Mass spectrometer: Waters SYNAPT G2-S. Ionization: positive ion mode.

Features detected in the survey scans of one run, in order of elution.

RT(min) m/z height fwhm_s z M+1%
4.07 226.1427 4.7e2 61 - -
4.07 459.3045 4.6e2 45 - -
4.07 748.5436 3.5e2 98 - -
4.07 435.2485 3.0e2 29 - -
4.13 487.5078 1.1e3 32 - -
4.13 702.4107 9.5e2 86 - -
4.13 782.1507 9.3e2 89 - -
4.13 786.5916 7.8e2 224 - -
4.13 813.6394 6.8e2 81 - -
4.13 138.0916 6.5e2 119 - -
4.13 831.6564 5.9e2 61 - -
4.13 665.4168 5.6e2 183 - -
4.13 790.6402 5.3e2 74 - -
4.13 567.3261 5.1e2 118 - -
4.13 731.5305 4.7e2 106 - -
4.13 320.2936 4.4e2 57 - -
4.13 621.3863 4.3e2 77 - -
4.13 105.9542 4.0e2 81 - -
4.13 101.9498 3.7e2 119 - -
4.13 703.5152 3.5e2 42 - -
4.13 431.2396 3.2e2 17 - -
4.21 305.1560 1.1e3 326 - -
4.21 787.5916 9.8e2 66 - -
4.21 399.2479 9.1e2 188 - -
4.21 763.2110 8.9e2 91 - -
4.21 818.6668 7.9e2 143 - -
4.21 839.6438 6.6e2 86 - -
4.21 369.4274 5.9e2 175 - -
4.21 746.5628 4.8e2 29 - -
4.21 244.7869 4.7e2 62 - -
4.26 335.1231 1.0e3 139 - -
4.26 219.1867 7.9e2 171 - -
4.26 327.1998 7.0e2 73 - -
4.26 223.2165 6.8e2 167 - -
4.26 835.5917 6.5e2 168 - -
4.26 231.2491 6.3e2 32 - -
4.26 462.2651 6.1e2 33 - -
4.26 401.2653 6.0e2 139 - -
4.26 575.4995 5.7e2 40 - -
4.26 828.6574 5.3e2 29 - -
4.26 381.1077 5.1e2 119 - -
4.26 348.1536 4.9e2 33 - -
4.26 271.1511 4.8e2 121 - -
4.26 454.2104 4.8e2 45 - -
4.26 255.2315 4.0e2 37 - -
4.26 182.1712 3.5e2 57 - -
4.26 808.7320 3.4e2 29 - -
4.26 389.1917 3.3e2 32 - -
4.26 369.3511 2.6e2 25 - -
4.35 541.2598 1.2e3 180 - -
4.35 388.3928 1.0e3 143 - -
4.35 283.2623 7.1e2 183 - -
4.35 307.2001 6.6e2 151 - -
4.35 839.6136 6.4e2 225 - -
4.35 685.4283 5.2e2 123 - -
4.35 552.6300 4.4e2 42 - -
4.35 158.1535 4.1e2 65 - -
4.35 678.4690 3.4e2 49 - -
4.40 347.3125 6.1e2 208 - -
4.40 349.3281 4.6e2 171 - -
4.40 516.5383 4.4e2 25 - -
4.40 345.1657 3.8e2 57 - -
4.40 181.1331 3.0e2 20 - -
4.46 459.4735 1.2e3 131 - -
4.46 522.5950 1.1e3 131 - -
4.46 241.2716 5.8e2 131 - -
4.46 137.0459 5.7e2 42 - -
4.46 773.5729 5.4e2 37 - -
4.46 564.3559 4.5e2 139 - -
4.46 709.4418 4.0e2 77 - -
4.46 691.4854 3.9e2 33 - -
4.46 215.1247 3.5e2 33 - -
4.46 490.3142 3.0e2 37 - -
4.54 195.1564 8.6e2 40 - -
4.54 813.6204 6.9e2 77 - -
4.54 121.0395 6.4e2 25 - -
4.54 119.0877 5.1e2 45 - -
4.54 849.4460 4.8e2 62 - -
4.54 561.3777 4.5e2 29 - -
4.54 325.3285 4.3e2 24 - -
4.54 327.1956 4.2e2 44 - -
4.54 789.5980 3.7e2 29 - -
4.54 824.7602 3.3e2 25 - -
4.54 489.0541 2.9e2 20 - -
4.60 402.3558 1.2e3 192 - -
4.60 689.1921 5.4e2 57 - -
4.60 746.5485 4.9e2 20 - -
4.60 476.3058 4.6e2 57 - -
4.60 313.3197 3.9e2 32 - -
4.60 734.5272 3.8e2 40 - -
4.60 173.0784 3.7e2 77 - -
4.60 432.2766 3.4e2 29 - -
4.68 817.6693 1.1e3 12 - -
4.68 430.3871 1.1e3 136 - -
4.68 664.4426 7.3e2 36 - -
4.68 170.1362 6.5e2 102 - -
4.68 794.7189 4.1e2 49 - -
4.68 292.1898 3.9e2 37 - -
4.74 780.1574 1.2e3 45 - -
4.74 782.1401 8.0e2 99 - -
